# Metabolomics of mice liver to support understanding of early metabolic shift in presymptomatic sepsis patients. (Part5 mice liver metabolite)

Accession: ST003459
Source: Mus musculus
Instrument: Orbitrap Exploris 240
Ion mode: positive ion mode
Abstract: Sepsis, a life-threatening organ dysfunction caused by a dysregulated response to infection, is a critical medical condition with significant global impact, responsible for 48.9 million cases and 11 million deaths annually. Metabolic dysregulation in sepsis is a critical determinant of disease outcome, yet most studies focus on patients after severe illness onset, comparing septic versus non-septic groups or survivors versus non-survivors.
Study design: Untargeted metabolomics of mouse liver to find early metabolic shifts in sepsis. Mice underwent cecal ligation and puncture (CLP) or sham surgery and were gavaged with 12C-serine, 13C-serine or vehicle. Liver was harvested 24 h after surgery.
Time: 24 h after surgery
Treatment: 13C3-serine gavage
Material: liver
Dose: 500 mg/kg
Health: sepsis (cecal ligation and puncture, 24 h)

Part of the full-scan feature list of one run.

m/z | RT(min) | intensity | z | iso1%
363.311 | 11.22 | 6.5e5 | 1 | 19
659.288 | 11.22 | 3.0e5 | - | -
675.261 | 11.22 | 1.4e5 | - | -
513.321 | 11.22 | 1.2e5 | - | -
85.101 | 11.22 | 9.2e4 | - | -
336.311 | 11.23 | 6.7e5 | 1 | 18
776.473 | 11.23 | 3.9e5 | 1 | 73
389.306 | 11.23 | 1.0e5 | - | -
319.284 | 11.24 | 9.5e5 | 1 | 19
540.411 | 11.24 | 2.1e5 | - | -
341.267 | 11.24 | 8.2e4 | - | -
661.312 | 11.25 | 2.8e5 | - | -
411.319 | 11.25 | 1.0e5 | - | -
115.039 | 11.26 | 1.4e5 | - | -
732.447 | 11.27 | 3.4e5 | 1 | 55
309.240 | 11.27 | 1.2e5 | - | -
269.247 | 11.28 | 3.5e5 | - | -
699.267 | 11.28 | 3.0e5 | - | -
557.348 | 11.28 | 1.0e5 | - | -
470.351 | 11.28 | 9.5e4 | - | -
137.096 | 11.28 | 9.0e4 | - | -
556.342 | 11.29 | 1.3e5 | - | -
237.221 | 11.29 | 9.2e4 | - | -
688.421 | 11.31 | 3.1e5 | 1 | 48
315.253 | 11.31 | 9.2e4 | - | -
415.211 | 11.31 | 8.4e4 | - | -
258.214 | 11.32 | 8.6e4 | - | -
87.083 | 11.33 | 5.5e5 | - | -
280.263 | 11.33 | 2.0e5 | - | -
197.154 | 11.33 | 8.9e4 | - | -
600.368 | 11.34 | 1.6e5 | - | -
426.324 | 11.34 | 1.1e5 | - | -
644.395 | 11.35 | 2.4e5 | 1 | 55
448.336 | 11.35 | 1.1e5 | - | -
325.199 | 11.35 | 9.6e4 | - | -
349.237 | 11.36 | 1.5e5 | - | -
452.358 | 11.36 | 1.1e5 | - | -
289.274 | 11.37 | 2.1e5 | - | -
691.350 | 11.37 | 1.4e5 | - | -
684.296 | 11.37 | 1.2e5 | - | -
834.614 | 11.37 | 1.1e5 | - | -
601.373 | 11.37 | 1.0e5 | - | -
404.311 | 11.38 | 9.7e4 | - | -
297.279 | 11.38 | 8.4e4 | - | -
791.593 | 11.38 | 8.2e4 | - | -
660.308 | 11.42 | 8.8e5 | - | -
746.562 | 11.42 | 2.6e5 | 1 | 49
790.588 | 11.42 | 1.6e5 | - | -
98.079 | 11.42 | 8.4e4 | - | -
698.264 | 11.43 | 9.3e5 | - | -
479.371 | 11.44 | 8.9e4 | - | -
678.338 | 11.45 | 4.7e5 | 1 | 16
702.536 | 11.46 | 4.3e5 | 1 | 43
350.947 | 11.46 | 1.2e5 | - | -
513.322 | 11.46 | 9.8e4 | - | -
471.796 | 11.47 | 1.6e5 | - | -
483.816 | 11.47 | 9.4e4 | - | -
658.510 | 11.49 | 6.4e5 | 1 | 38
513.415 | 11.50 | 1.8e5 | - | -
557.348 | 11.50 | 8.6e4 | - | -
614.484 | 11.51 | 8.0e5 | 1 | 37
683.293 | 11.53 | 6.3e5 | - | -
553.407 | 11.53 | 5.2e5 | 1 | 30
573.358 | 11.53 | 9.2e4 | - | -
548.452 | 11.54 | 2.4e5 | - | -
760.463 | 11.54 | 1.2e5 | - | -
570.458 | 11.56 | 8.9e5 | 1 | 36
469.329 | 11.57 | 9.2e4 | - | -
526.431 | 11.58 | 9.3e5 | 1 | 31
296.899 | 11.58 | 8.4e4 | - | -
549.455 | 11.61 | 1.0e5 | - | -
482.405 | 11.62 | 8.2e5 | 1 | 31
522.355 | 11.62 | 1.2e5 | - | -
426.325 | 11.62 | 9.5e4 | - | -
491.309 | 11.62 | 8.3e4 | - | -
267.268 | 11.64 | 8.3e4 | - | -
203.081 | 11.65 | 9.7e4 | - | -
438.379 | 11.66 | 6.4e5 | 1 | 28
255.232 | 11.66 | 4.6e5 | 1 | 19
237.221 | 11.66 | 1.5e5 | - | -
277.214 | 11.66 | 1.4e5 | - | -
700.263 | 11.66 | 1.1e5 | - | -
206.089 | 11.66 | 9.8e4 | - | -
472.781 | 11.66 | 9.8e4 | - | -
371.363 | 11.67 | 2.4e5 | - | -
272.258 | 11.67 | 1.9e5 | - | -
221.117 | 11.67 | 9.3e4 | - | -
434.852 | 11.67 | 8.4e4 | - | -
339.251 | 11.68 | 1.3e5 | - | -
253.180 | 11.68 | 9.7e4 | - | -
315.253 | 11.69 | 5.2e5 | 1 | 18
246.862 | 11.69 | 8.6e4 | - | -
551.345 | 11.71 | 9.1e4 | - | -
470.812 | 11.72 | 9.2e5 | - | -
507.793 | 11.72 | 6.1e5 | - | -
521.773 | 11.72 | 5.6e5 | - | -
427.378 | 11.72 | 2.7e5 | - | -
149.961 | 11.72 | 2.2e5 | - | -
481.817 | 11.72 | 1.7e5 | - | -
258.214 | 11.72 | 1.3e5 | - | -
747.567 | 11.72 | 1.2e5 | - | -
388.342 | 11.72 | 8.7e4 | - | -
129.091 | 11.73 | 9.3e4 | - | -
444.405 | 11.73 | 8.2e4 | - | -
393.298 | 11.74 | 2.3e5 | 1 | 26
535.335 | 11.74 | 1.2e5 | - | -
340.358 | 11.76 | 2.1e5 | - | -
554.176 | 11.77 | 5.4e5 | 1 | 53
371.101 | 11.77 | 3.4e5 | 1 | 32
372.319 | 11.77 | 2.8e5 | - | -
270.315 | 11.77 | 1.4e5 | - | -
537.149 | 11.77 | 1.0e5 | - | -
517.778 | 11.77 | 1.0e5 | - | -
72.044 | 11.77 | 9.5e4 | - | -
402.358 | 11.77 | 9.3e4 | - | -
129.055 | 11.79 | 1.1e5 | - | -
449.360 | 11.79 | 1.0e5 | - | -
109.065 | 11.79 | 8.4e4 | - | -
311.164 | 11.80 | 9.8e4 | - | -
297.279 | 11.81 | 9.3e4 | - | -
615.487 | 11.83 | 2.6e5 | - | -
369.384 | 11.83 | 2.5e5 | - | -
430.389 | 11.85 | 7.3e5 | 1 | 29
271.206 | 11.85 | 1.0e5 | - | -
279.232 | 11.85 | 8.5e4 | - | -
277.180 | 11.85 | 8.2e4 | - | -
730.532 | 11.90 | 1.1e5 | - | -
213.160 | 11.90 | 8.7e4 | - | -
526.431 | 11.91 | 7.9e5 | 1 | 30
377.229 | 11.93 | 2.3e5 | - | -
270.279 | 11.93 | 1.4e5 | - | -
482.405 | 11.94 | 7.7e5 | 1 | 26
348.275 | 11.94 | 1.2e5 | - | -
624.236 | 11.94 | 9.1e4 | - | -
686.504 | 11.95 | 2.2e5 | - | -
296.899 | 11.96 | 8.8e4 | - | -
642.479 | 11.99 | 2.4e5 | 1 | 39
85.101 | 12.00 | 9.3e4 | - | -
477.301 | 12.00 | 9.2e4 | - | -
300.290 | 12.01 | 4.0e5 | 1 | 17
394.353 | 12.01 | 2.6e5 | - | -
377.326 | 12.01 | 1.4e5 | - | -
150.027 | 12.01 | 8.5e4 | - | -
200.165 | 12.01 | 8.2e4 | - | -
598.453 | 12.02 | 3.1e5 | 1 | 36
388.394 | 12.02 | 2.6e5 | - | -
533.280 | 12.04 | 1.6e5 | - | -
557.348 | 12.05 | 9.9e4 | - | -
99.080 | 12.05 | 9.3e4 | - | -
512.416 | 12.05 | 8.6e4 | - | -
609.380 | 12.06 | 8.8e4 | - | -
554.429 | 12.08 | 3.0e5 | 1 | 36
388.342 | 12.13 | 1.7e5 | - | -
327.078 | 12.13 | 8.8e4 | - | -
137.096 | 12.13 | 8.5e4 | - | -
551.345 | 12.14 | 8.2e4 | - | -
702.537 | 12.15 | 1.3e5 | - | -
485.811 | 12.16 | 1.1e6 | - | -
503.822 | 12.16 | 6.5e5 | - | -
507.793 | 12.16 | 3.3e5 | - | -
471.796 | 12.16 | 3.1e5 | - | -
294.920 | 12.16 | 3.0e5 | - | -
521.773 | 12.16 | 2.9e5 | - | -
470.812 | 12.16 | 2.8e5 | - | -
483.816 | 12.16 | 1.6e5 | - | -
111.080 | 12.16 | 8.8e4 | - | -
190.988 | 12.16 | 8.4e4 | - | -
181.987 | 12.17 | 1.2e5 | - | -
193.122 | 12.17 | 8.4e4 | - | -
278.245 | 12.18 | 7.9e5 | 1 | 23
510.400 | 12.19 | 2.7e5 | 1 | 31
730.531 | 12.19 | 1.1e5 | - | -
658.510 | 12.21 | 2.0e5 | 1 | 36
344.316 | 12.23 | 1.8e5 | - | -
267.230 | 12.25 | 1.0e5 | - | -
614.484 | 12.26 | 2.6e5 | 1 | 39
466.374 | 12.27 | 1.9e5 | - | -
297.279 | 12.27 | 1.7e5 | - | -
686.505 | 12.27 | 1.4e5 | - | -
372.893 | 12.27 | 1.2e5 | - | -
337.272 | 12.27 | 8.2e4 | - | -
535.335 | 12.28 | 1.0e5 | - | -
513.416 | 12.28 | 9.7e4 | - | -
85.101 | 12.28 | 8.9e4 | - | -
485.811 | 12.29 | 7.0e5 | - | -
503.822 | 12.29 | 3.6e5 | - | -
570.457 | 12.29 | 2.9e5 | 1 | 31
481.817 | 12.29 | 1.1e5 | - | -
491.309 | 12.29 | 8.8e4 | - | -
474.416 | 12.30 | 1.2e5 | - | -
309.240 | 12.33 | 9.7e4 | - | -
526.431 | 12.34 | 3.1e5 | 1 | 27
643.482 | 12.35 | 8.2e4 | - | -
599.456 | 12.36 | 9.0e4 | - | -
422.347 | 12.37 | 1.1e5 | - | -
471.796 | 12.38 | 2.9e5 | - | -
181.987 | 12.38 | 9.5e4 | - | -
517.778 | 12.38 | 8.6e4 | - | -
485.811 | 12.39 | 1.1e6 | - | -
503.822 | 12.39 | 5.0e5 | - | -
507.793 | 12.39 | 3.3e5 | - | -
521.773 | 12.39 | 3.0e5 | - | -
598.452 | 12.39 | 2.4e5 | - | -
470.812 | 12.39 | 2.3e5 | - | -
480.374 | 12.39 | 9.7e4 | - | -
287.149 | 12.39 | 9.5e4 | - | -
482.405 | 12.40 | 3.0e5 | 1 | 29
385.379 | 12.40 | 2.2e5 | - | -
472.780 | 12.40 | 8.4e4 | - | -
331.284 | 12.41 | 6.4e5 | 1 | 22
438.379 | 12.41 | 2.8e5 | - | -
369.240 | 12.41 | 1.4e5 | - | -
313.274 | 12.42 | 5.8e5 | 1 | 19
289.274 | 12.42 | 2.6e5 | - | -
439.379 | 12.42 | 2.4e5 | - | -
377.326 | 12.42 | 1.1e5 | - | -
479.371 | 12.44 | 3.4e5 | - | -
87.084 | 12.44 | 2.4e5 | - | -
394.353 | 12.44 | 2.2e5 | - | -
427.303 | 12.45 | 2.4e5 | - | -
491.309 | 12.46 | 9.3e4 | - | -
333.300 | 12.47 | 2.8e5 | - | -
350.327 | 12.47 | 1.8e5 | - | -
554.428 | 12.48 | 2.2e5 | - | -
348.275 | 12.49 | 2.8e5 | - | -
144.983 | 12.49 | 9.4e4 | - | -
557.348 | 12.52 | 8.2e4 | - | -
510.400 | 12.53 | 2.1e5 | - | -
88.022 | 12.53 | 8.4e4 | - | -
86.060 | 12.56 | 1.1e5 | - | -
200.165 | 12.59 | 8.2e4 | - | -
181.987 | 12.61 | 1.2e5 | - | -
469.295 | 12.61 | 8.9e4 | - | -
609.380 | 12.61 | 8.8e4 | - | -
716.552 | 12.62 | 1.4e5 | - | -
466.374 | 12.62 | 1.1e5 | - | -
579.361 | 12.62 | 8.4e4 | - | -
255.158 | 12.64 | 8.4e4 | - | -
193.970 | 12.66 | 9.2e4 | - | -
672.526 | 12.68 | 2.3e5 | 1 | 41
546.488 | 12.70 | 9.1e4 | - | -
570.457 | 12.71 | 8.6e4 | - | -
628.499 | 12.73 | 3.1e5 | 1 | 35
315.134 | 12.75 | 8.4e4 | - | -
297.242 | 12.77 | 9.3e4 | - | -
584.473 | 12.78 | 4.2e5 | 1 | 30
491.423 | 12.79 | 9.6e4 | - | -
285.221 | 12.80 | 1.4e5 | - | -
557.348 | 12.82 | 1.0e5 | - | -
540.447 | 12.83 | 4.2e5 | 1 | 34
470.812 | 12.84 | 1.1e5 | - | -
579.361 | 12.84 | 8.4e4 | - | -
497.424 | 12.85 | 1.5e5 | - | -
294.920 | 12.87 | 2.9e5 | - | -
471.795 | 12.87 | 1.6e5 | - | -
445.120 | 12.87 | 9.7e4 | - | -
253.946 | 12.87 | 9.1e4 | - | -
496.421 | 12.89 | 4.2e5 | - | -
304.261 | 12.92 | 2.7e5 | - | -
136.990 | 12.92 | 8.4e4 | - | -
325.199 | 12.92 | 8.2e4 | - | -
452.395 | 12.94 | 3.4e5 | 1 | 35
244.191 | 12.94 | 9.6e4 | - | -
408.368 | 12.95 | 1.4e5 | - | -
103.075 | 12.95 | 9.3e4 | - | -
672.526 | 12.96 | 1.0e5 | - | -
806.569 | 12.98 | 1.4e5 | - | -
600.697 | 13.00 | 9.0e4 | - | -
787.604 | 13.00 | 8.3e4 | - | -
357.280 | 13.01 | 1.9e5 | - | -
628.500 | 13.01 | 1.9e5 | - | -
393.278 | 13.01 | 1.4e5 | - | -
477.301 | 13.01 | 8.9e4 | - | -
609.380 | 13.01 | 8.9e4 | - | -
127.075 | 13.01 | 8.4e4 | - | -
374.307 | 13.02 | 4.8e5 | 1 | 22
257.247 | 13.02 | 1.5e5 | - | -
193.122 | 13.02 | 1.1e5 | - | -
397.272 | 13.02 | 9.6e4 | - | -
371.296 | 13.02 | 9.3e4 | - | -
395.237 | 13.02 | 8.7e4 | - | -
521.829 | 13.02 | 8.3e4 | - | -
239.237 | 13.03 | 7.3e5 | 1 | 15
362.326 | 13.03 | 5.7e5 | 1 | 21
388.323 | 13.03 | 2.3e5 | - | -
564.359 | 13.03 | 8.6e4 | - | -
472.780 | 13.03 | 8.4e4 | - | -
379.262 | 13.04 | 2.4e5 | - | -
373.311 | 13.04 | 1.7e5 | - | -
431.209 | 13.04 | 8.9e4 | - | -
584.473 | 13.05 | 2.2e5 | - | -
631.392 | 13.05 | 8.4e4 | - | -
270.279 | 13.07 | 1.4e5 | - | -
543.842 | 13.08 | 9.5e4 | - | -
716.552 | 13.12 | 8.7e4 | - | -
672.526 | 13.13 | 1.3e5 | - | -
327.078 | 13.13 | 8.3e4 | - | -
285.298 | 13.21 | 8.9e4 | - | -
628.499 | 13.25 | 1.8e5 | 1 | 43
584.473 | 13.28 | 2.6e5 | 1 | 32
87.082 | 13.30 | 4.7e5 | - | -
540.447 | 13.31 | 2.8e5 | - | -
491.309 | 13.33 | 9.9e4 | - | -
541.450 | 13.35 | 9.8e4 | - | -
497.424 | 13.37 | 8.8e4 | - | -
787.603 | 13.37 | 8.4e4 | - | -
346.274 | 13.38 | 2.7e5 | - | -
87.077 | 13.41 | 2.5e5 | - | -
496.421 | 13.42 | 2.7e5 | - | -
612.468 | 13.42 | 1.0e5 | - | -
701.410 | 13.42 | 9.4e4 | - | -
84.044 | 13.45 | 1.0e5 | - | -
277.180 | 13.45 | 8.9e4 | - | -
452.395 | 13.46 | 2.2e5 | 1 | 34
568.442 | 13.52 | 1.2e5 | - | -
427.391 | 13.54 | 1.8e5 | - | -
303.289 | 13.55 | 1.5e5 | - | -
557.348 | 13.63 | 9.1e4 | - | -
524.415 | 13.64 | 9.4e4 | - | -
702.214 | 13.64 | 9.3e4 | - | -
716.553 | 13.65 | 2.0e5 | - | -
480.390 | 13.69 | 9.1e4 | - | -
535.335 | 13.69 | 8.3e4 | - | -
565.855 | 13.72 | 8.8e4 | - | -
672.525 | 13.73 | 1.4e5 | - | -
379.282 | 13.77 | 8.8e4 | - | -
609.380 | 13.79 | 8.6e4 | - | -
628.499 | 13.80 | 1.7e5 | 1 | 39
137.096 | 13.80 | 8.3e4 | - | -
281.246 | 13.81 | 1.3e5 | - | -
366.373 | 13.83 | 2.6e5 | 1 | 24
340.394 | 13.83 | 1.3e5 | - | -
181.987 | 13.83 | 9.0e4 | - | -
503.822 | 13.84 | 7.8e5 | - | -
471.796 | 13.84 | 4.0e5 | - | -
294.920 | 13.84 | 3.7e5 | - | -
521.773 | 13.84 | 3.6e5 | - | -
507.794 | 13.84 | 3.5e5 | - | -
470.812 | 13.84 | 3.1e5 | - | -
584.473 | 13.85 | 2.1e5 | 1 | 50
540.447 | 13.91 | 2.3e5 | 1 | 38
694.496 | 13.91 | 9.8e4 | - | -
308.295 | 13.93 | 1.2e5 | - | -
719.703 | 13.95 | 1.0e5 | - | -
804.490 | 13.97 | 1.7e5 | - | -
496.421 | 13.98 | 3.4e5 | 1 | 28
612.468 | 13.99 | 8.5e4 | - | -
579.361 | 14.04 | 8.6e4 | - | -
148.977 | 14.05 | 8.5e4 | - | -
452.395 | 14.06 | 2.9e5 | 1 | 29
303.289 | 14.07 | 2.5e5 | - | -
787.604 | 14.08 | 1.3e5 | - | -
408.368 | 14.09 | 2.0e5 | - | -
193.122 | 14.09 | 8.4e4 | - | -
391.342 | 14.10 | 9.2e4 | - | -
87.082 | 14.12 | 4.5e5 | - | -
670.233 | 14.12 | 2.5e5 | - | -
518.369 | 14.12 | 1.4e5 | - | -
364.342 | 14.14 | 1.4e5 | - | -
87.084 | 14.15 | 2.2e5 | - | -
347.316 | 14.15 | 1.4e5 | - | -
485.811 | 14.16 | 1.0e6 | - | -
503.822 | 14.16 | 6.6e5 | - | -
294.920 | 14.16 | 4.3e5 | - | -
471.795 | 14.16 | 3.3e5 | - | -
507.793 | 14.16 | 3.1e5 | - | -
521.773 | 14.16 | 2.6e5 | - | -
297.279 | 14.17 | 1.7e5 | - | -
654.259 | 14.20 | 5.8e5 | - | -
469.296 | 14.20 | 9.1e4 | - | -
524.416 | 14.21 | 1.1e5 | - | -
181.987 | 14.22 | 9.6e4 | - | -
632.277 | 14.23 | 2.6e5 | 1 | 33
294.920 | 14.24 | 6.1e5 | - | -
470.812 | 14.24 | 2.7e5 | - | -
548.452 | 14.24 | 2.0e5 | - | -
517.778 | 14.24 | 1.2e5 | - | -
331.889 | 14.24 | 9.3e4 | - | -
650.307 | 14.27 | 9.9e4 | - | -
557.348 | 14.27 | 8.9e4 | - | -
554.410 | 14.28 | 9.9e4 | - | -
655.262 | 14.29 | 1.7e5 | - | -
671.236 | 14.29 | 8.9e4 | - | -
477.301 | 14.29 | 8.5e4 | - | -
476.452 | 14.37 | 8.2e4 | - | -
649.303 | 14.38 | 3.1e5 | - | -
457.329 | 14.39 | 8.9e4 | - | -
397.272 | 14.41 | 8.3e4 | - | -
407.186 | 14.44 | 9.6e4 | - | -
371.226 | 14.44 | 8.4e4 | - | -
475.173 | 14.46 | 8.4e4 | - | -
356.279 | 14.47 | 1.5e5 | - | -
513.322 | 14.49 | 9.7e4 | - | -
258.214 | 14.51 | 8.6e4 | - | -
294.920 | 14.54 | 3.1e5 | - | -
471.796 | 14.54 | 1.7e5 | - | -
601.374 | 14.58 | 8.9e4 | - | -
369.384 | 14.58 | 8.8e4 | - | -
334.308 | 14.66 | 1.2e5 | - | -
579.361 | 14.68 | 8.5e4 | - | -
477.301 | 14.77 | 8.6e4 | - | -
513.322 | 14.79 | 8.4e4 | - | -
367.281 | 14.80 | 9.7e4 | - | -
412.379 | 14.85 | 2.5e5 | 1 | 35
535.335 | 14.86 | 1.0e5 | - | -
628.195 | 14.92 | 2.6e5 | - | -
629.195 | 14.92 | 1.8e5 | - | -
